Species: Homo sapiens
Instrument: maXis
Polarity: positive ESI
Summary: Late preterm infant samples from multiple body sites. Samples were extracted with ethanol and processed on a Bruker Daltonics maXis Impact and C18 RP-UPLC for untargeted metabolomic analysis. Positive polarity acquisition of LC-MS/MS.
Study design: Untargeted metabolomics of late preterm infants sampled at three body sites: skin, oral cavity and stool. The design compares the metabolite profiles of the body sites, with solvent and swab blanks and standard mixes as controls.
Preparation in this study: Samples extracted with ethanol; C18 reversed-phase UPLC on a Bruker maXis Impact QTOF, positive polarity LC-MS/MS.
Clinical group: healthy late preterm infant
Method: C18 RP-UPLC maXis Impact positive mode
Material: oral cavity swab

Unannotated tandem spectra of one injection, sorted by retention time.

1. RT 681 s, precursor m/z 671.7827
# MZ  int
668.1292  100
668.4634  89
668.7980  39
669.1328  11
667.7982  10
669.4633  6
667.4604  4
563.3779  4
232.1165  3
203.0948  3
305.0967  3
621.4250  3
174.0726  3
249.0642  3

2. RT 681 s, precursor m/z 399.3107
# MZ  int
399.3098  100
352.6794  47
353.1812  16
264.0995  14
147.1190  14
191.1450  12
115.9628  9
248.0704  9
271.1082  9
250.0719  8
133.9745  8
353.6835  8
116.9729  7
344.6667  6

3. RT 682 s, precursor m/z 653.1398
# MZ  int
337.1066  100
108.0863  32
117.0915  24
157.1226  21
175.1315  20
338.1107  19
505.3392  17
651.4485  16
447.2937  15
621.4146  14
389.2518  13
115.0765  11
137.1073  10
99.0821  8

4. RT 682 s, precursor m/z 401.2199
# MZ  int
399.3089  100
352.6790  51
353.6807  19
353.1799  16
264.1030  14
147.1169  14
248.0717  13
115.9640  13
116.9711  10
271.1155  9
133.9724  9
354.6764  9
345.1729  8
117.9612  7

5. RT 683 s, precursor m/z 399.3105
# MZ  int
399.3098  100
352.6784  17
353.1799  13
115.9635  8
353.6833  8
328.0356  6
117.9581  5
324.6508  5
147.1130  5
133.9729  5
325.1524  5
116.9737  4
344.6665  4

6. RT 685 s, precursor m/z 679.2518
# MZ  int
365.1373  100
337.1045  52
366.1419  25
677.1241  14
676.7902  13
338.1097  8
677.4510  8
367.1396  5
663.4471  5
389.2534  4
467.3071  4
607.3989  4
496.3366  4
495.2632  4

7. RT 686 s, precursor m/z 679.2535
# MZ  int
365.1368  100
337.1057  55
366.1437  25
676.7985  16
677.1280  13
677.4662  10
338.1096  8
438.2885  6
467.3101  5
505.3327  5
409.2726  4
117.0913  4
495.2724  4
496.3319  4

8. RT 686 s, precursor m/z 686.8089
# MZ  int
686.8069  100
447.2953  9
409.2701  8
438.2901  7
496.3353  7
389.2527  6
621.4204  6
505.3341  6
380.2482  6
467.3099  5
679.4694  5
525.3514  4
117.0919  4
233.1753  4

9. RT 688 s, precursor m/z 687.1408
# MZ  int
687.1417  100
685.4385  11
447.2997  9
679.4641  9
563.3780  7
505.3365  7
496.3379  7
380.2488  6
409.2686  6
438.2908  6
389.2541  6
621.4185  6
467.3074  5
186.1256  5

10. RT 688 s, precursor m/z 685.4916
# MZ  int
679.4677  100
447.2909  91
467.3101  83
438.2908  83
409.2653  80
505.3412  78
389.2511  75
496.3354  74
525.3503  66
621.4229  64
117.0910  62
380.2466  60
563.3768  57
186.1261  54

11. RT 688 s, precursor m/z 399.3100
# MZ  int
399.3098  100
115.9636  10
116.9709  4
117.9603  4
118.9661  3

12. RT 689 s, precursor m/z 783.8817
# MZ  int
783.8813  100
467.3116  11
438.2905  10
496.3340  10
117.0920  9
496.8370  9
409.2678  9
438.7932  8
380.2497  8
157.1023  7
737.5091  7
525.8564  7
525.3502  7
505.3367  6

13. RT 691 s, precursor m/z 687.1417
# MZ  int
687.1426  100
447.2955  7
389.2515  6
409.2701  6
679.4664  6
438.2878  6
505.3356  6
380.2503  5
621.4194  5
467.3120  5
563.3797  5
496.3300  5
117.0912  4
186.1248  4

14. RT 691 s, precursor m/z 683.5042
# MZ  int
447.2971  100
467.3121  87
117.0915  82
409.2693  76
679.4631  74
389.2540  74
438.2888  72
505.3381  67
380.2505  63
621.4193  58
563.3774  55
496.3314  55
525.3531  49
680.4655  49

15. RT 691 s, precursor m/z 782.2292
# MZ  int
496.3328  100
467.3141  96
525.3515  82
438.2936  78
186.1254  77
737.5125  70
117.0919  69
389.2528  62
679.4632  59
612.4215  58
438.7932  56
563.3809  54
583.8971  53
496.8330  53

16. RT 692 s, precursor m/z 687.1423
# MZ  int
687.1423  100
447.2950  7
679.4612  6
409.2699  6
438.2896  5
467.3112  5
389.2525  5
563.3777  5
505.3363  5
621.4202  5
496.3321  4
438.7902  4
380.2460  3
117.0920  3

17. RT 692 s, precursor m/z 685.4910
# MZ  int
447.2959  100
389.2530  85
621.4196  82
679.4636  75
505.3359  74
438.2905  72
467.3108  71
496.3330  71
409.2697  65
563.3788  65
117.0916  59
380.2477  56
467.8120  43
175.1328  40

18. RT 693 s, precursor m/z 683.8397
# MZ  int
467.3113  100
447.2941  99
679.4639  96
438.2897  91
505.3364  86
409.2699  81
563.3788  79
621.4193  74
389.2535  72
117.0916  72
380.2481  66
496.3317  62
175.1336  58
467.8123  50

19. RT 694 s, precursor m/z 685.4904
# MZ  int
447.2944  100
438.2896  100
679.4624  91
505.3358  88
621.4189  87
467.3116  85
389.2519  79
117.0910  73
563.3787  71
409.2690  69
496.3326  68
380.2486  60
525.3539  52
175.1336  43

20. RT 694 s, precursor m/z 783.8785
# MZ  int
783.8809  100
438.2889  14
467.3094  11
496.3332  11
554.8807  8
525.3490  8
389.2489  8
737.4956  8
117.0926  8
380.2487  7
409.7722  7
447.2942  7
525.8538  7
563.3817  7

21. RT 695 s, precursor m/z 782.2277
# MZ  int
467.3129  100
117.0905  85
496.3322  82
409.2684  79
438.2879  77
380.2483  74
679.4628  70
447.2984  68
175.1337  67
737.5059  61
554.3773  60
157.1039  60
563.3784  49
505.3372  48

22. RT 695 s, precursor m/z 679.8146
# MZ  int
365.1365  100
337.1062  45
447.2959  37
117.0916  31
409.2677  30
389.2512  27
438.2900  26
505.3348  25
380.2469  25
621.4193  23
467.3098  23
366.1399  22
175.1328  20
496.3329  19

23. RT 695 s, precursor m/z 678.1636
# MZ  int
365.1374  100
337.1053  48
447.2941  27
467.3136  23
366.1431  20
438.2897  20
496.3304  18
505.3376  17
117.0917  14
389.2516  14
525.3562  14
186.1247  13
380.2468  12
563.3810  12

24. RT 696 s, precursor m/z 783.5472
# MZ  int
783.5430  100
525.3520  17
496.3382  16
438.2874  13
554.3763  11
583.3945  11
467.3096  10
679.4612  10
447.2946  10
409.2739  9
505.3391  9
389.2490  9
621.4246  9
117.0913  8

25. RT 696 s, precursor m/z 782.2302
# MZ  int
467.3127  100
438.2912  99
496.3354  70
525.3521  57
117.0922  54
447.2936  54
409.2675  52
380.2435  49
186.1253  48
554.3704  48
467.8190  47
505.3360  43
737.5068  42
679.4647  41

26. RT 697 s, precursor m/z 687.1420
# MZ  int
687.1414  100
438.2902  6
447.2941  5
679.4624  5
409.2686  5
621.4207  5
467.3126  5
505.3377  4
389.2532  4
496.3337  4
563.3779  4
380.2465  3
117.0911  3
525.3527  3

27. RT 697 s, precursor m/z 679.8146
# MZ  int
365.1366  100
337.1061  47
467.3119  33
447.2945  31
409.2697  29
505.3348  28
438.2890  28
117.0922  26
389.2525  26
563.3802  25
380.2483  25
175.1338  20
496.3318  20
621.4197  18

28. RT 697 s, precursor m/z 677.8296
# MZ  int
365.1371  100
337.1055  50
366.1420  27
447.2948  26
409.2682  24
380.2474  24
467.3114  23
438.2897  22
496.3297  19
117.0907  19
505.3375  18
389.2538  18
175.1339  17
563.3788  15

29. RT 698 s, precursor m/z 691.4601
# MZ  int
687.8107  100
688.1451  66
688.4773  25
687.4739  24
688.8123  9
691.4646  6
687.1428  6
365.1453  4
689.1493  4
621.4235  3
307.1052  3
679.4598  3
249.0628  3
563.3829  2

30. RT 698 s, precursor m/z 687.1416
# MZ  int
687.1415  100
447.2948  6
679.4637  5
467.3118  5
389.2519  4
438.2901  4
621.4238  4
409.2682  4
505.3371  4
496.3327  4
380.2485  3
563.3787  3
117.0912  3
525.3537  3

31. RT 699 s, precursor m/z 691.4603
# MZ  int
687.8105  100
688.1437  71
688.4794  34
687.4764  20
688.8172  8
687.1434  6
689.1495  4
691.4693  4
174.0730  4
232.1163  4
539.2784  3
505.3308  3
423.1903  3
679.4626  3

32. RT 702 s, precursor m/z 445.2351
# MZ  int
443.3337  100
445.2337  29
389.1660  17
315.1003  13
333.1145  12
337.1052  10
259.0314  10
179.0695  10
343.1699  6
115.9638  5
105.0342  5

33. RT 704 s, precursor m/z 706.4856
# MZ  int
365.1377  100
706.4879  70
366.1392  23
687.1387  10
686.8129  9
679.4623  5
380.2459  5
687.4727  5
467.3107  5
496.3321  5
409.2700  5
438.2834  5
447.2955  4
367.1424  4

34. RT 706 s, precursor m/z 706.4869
# MZ  int
706.4889  100
365.1364  65
366.1425  11
389.2503  7
686.8050  7
447.2964  6
380.2499  5
438.2915  5
496.8354  5
409.2705  5
467.3087  5
679.4697  5
621.4211  5
505.3354  4

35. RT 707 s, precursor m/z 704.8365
# MZ  int
365.1362  100
438.2908  21
496.3311  17
409.2694  16
380.2473  15
389.2525  14
679.4586  14
467.3137  12
366.1401  12
621.4192  12
447.2948  12
505.3319  10
467.8136  9
525.3509  9

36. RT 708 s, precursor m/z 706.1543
# MZ  int
706.1539  100
365.1354  34
366.1392  7
438.2884  7
409.2683  6
447.2945  6
467.3121  6
679.4644  5
621.4216  5
525.3542  5
389.2500  4
117.0922  4
505.3351  4
175.1336  4

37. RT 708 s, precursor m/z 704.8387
# MZ  int
365.1356  100
467.3121  25
447.2957  23
409.2683  22
438.2887  22
505.3375  18
409.7747  16
679.4661  16
496.3328  16
621.4192  15
563.3808  15
380.2483  13
175.1316  12
117.0904  12

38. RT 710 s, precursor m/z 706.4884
# MZ  int
706.4887  100
365.1367  18
438.2885  6
447.2950  5
409.2686  5
467.3093  4
117.0915  4
679.4637  4
621.4214  4
505.3372  4
389.2514  4
496.3289  4
366.1413  4
563.3799  4

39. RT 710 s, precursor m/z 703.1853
# MZ  int
365.1366  100
447.2928  71
409.2695  64
438.2897  64
389.2521  58
467.3115  56
621.4216  50
380.2470  48
679.4637  48
563.3755  46
496.3309  45
505.3363  44
117.0907  37
525.3514  35

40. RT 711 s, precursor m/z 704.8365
# MZ  int
365.1368  100
447.2926  40
679.4634  37
409.2687  36
438.2893  35
467.3111  32
621.4199  29
389.2525  28
496.3316  27
505.3365  26
117.0915  25
563.3776  24
175.1324  22
380.2480  21

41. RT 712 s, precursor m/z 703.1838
# MZ  int
365.1373  100
438.2913  94
467.3095  90
409.2706  78
447.2937  72
679.4633  70
621.4213  64
389.2528  63
496.3315  58
505.3388  54
380.2438  54
525.3513  53
563.3780  53
117.0916  52

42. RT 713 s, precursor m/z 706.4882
# MZ  int
706.4877  100
365.1364  9
438.2899  5
447.2927  5
467.3106  4
409.2679  4
679.4608  4
496.3320  4
389.2505  4
505.3362  4
380.2469  3
563.3786  3
525.3509  3
621.4174  3

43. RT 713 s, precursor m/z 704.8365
# MZ  int
365.1364  100
409.2686  61
438.2896  56
467.3108  55
447.2941  53
505.3357  52
679.4633  51
496.3332  47
621.4183  46
380.2474  46
389.2516  45
563.3786  43
525.3524  38
117.0908  36

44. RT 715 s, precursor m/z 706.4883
# MZ  int
706.4880  100
365.1362  7
438.2893  5
467.3106  5
409.2679  5
447.2929  5
679.4624  4
496.3318  4
505.3350  4
389.2524  3
621.4179  3
563.3773  3
525.3523  3
380.2473  3

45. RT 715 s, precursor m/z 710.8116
# MZ  int
707.1573  100
707.4903  66
365.1379  40
707.8262  25
706.8207  18
366.1384  14
708.1622  6
706.4879  4
708.4888  3
710.8159  3
367.1411  3

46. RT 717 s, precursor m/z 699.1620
# MZ  int
467.3109  100
438.2912  94
447.2933  93
389.2505  80
117.0915  78
175.1326  75
505.3357  68
563.3800  68
380.2467  66
679.4617  65
409.2674  63
496.3303  55
621.4221  53
525.3520  51

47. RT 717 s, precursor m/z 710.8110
# MZ  int
707.1566  100
707.4918  53
365.1368  26
706.8223  20
707.8229  20
366.1405  9
708.1546  5
706.4854  5
710.8112  3
708.4962  3
679.4628  2
707.5660  2

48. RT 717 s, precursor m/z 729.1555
# MZ  int
706.4887  100
706.1555  92
706.8196  67
707.1609  29
725.5009  14
725.8415  12
707.4927  12
726.1712  8
726.5103  6
726.6047  5
685.4283  5
397.7263  4
686.4354  4
706.6949  3

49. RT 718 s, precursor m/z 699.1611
# MZ  int
438.2884  100
467.3097  94
447.2943  92
496.3317  84
409.2681  83
380.2478  75
505.3344  70
525.3545  69
117.0916  66
563.3799  66
389.2507  58
679.4673  57
467.8158  51
175.1328  50

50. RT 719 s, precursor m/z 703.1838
# MZ  int
438.2899  100
409.2679  92
467.3108  90
447.2941  89
621.4189  72
679.4627  71
389.2507  71
496.3332  69
505.3376  67
380.2464  66
117.0909  65
525.3536  58
365.1364  55
563.3772  50

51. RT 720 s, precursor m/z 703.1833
# MZ  int
467.3094  100
409.2677  95
447.2921  94
438.2883  84
505.3363  74
496.3302  73
679.4606  73
389.2509  72
621.4199  70
563.3770  62
365.1360  62
380.2473  59
438.7897  51
496.8337  51

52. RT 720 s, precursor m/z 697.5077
# MZ  int
438.2901  100
467.3092  80
409.2690  80
380.2492  68
447.2942  66
496.3321  60
389.2510  56
467.8110  49
525.3550  48
505.3307  47
117.0910  43
175.1343  39
186.1230  38
438.7901  38

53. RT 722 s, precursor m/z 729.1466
# MZ  int
706.4847  100
706.1543  91
706.8216  82
725.8346  50
707.1567  40
725.5034  36
726.1646  30
726.5065  16
707.4936  15
337.1043  9
338.1087  6
707.8189  5
706.6000  5
365.1355  5

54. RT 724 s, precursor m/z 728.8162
# MZ  int
725.8367  100
706.1511  87
725.4968  85
706.4875  72
706.8202  67
726.1712  67
725.1633  32
726.5023  30
707.1595  27
707.4835  15
337.1049  13
726.8376  10
724.8236  7
685.4395  7

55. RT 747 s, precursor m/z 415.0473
# MZ  int
149.0597  100
105.0346  34
283.0257  23
238.9992  19
212.9838  12
150.9851  11
150.0625  10
265.0136  7
195.0064  6
230.9952  6
196.0155  6
210.9909  4
176.9976  4
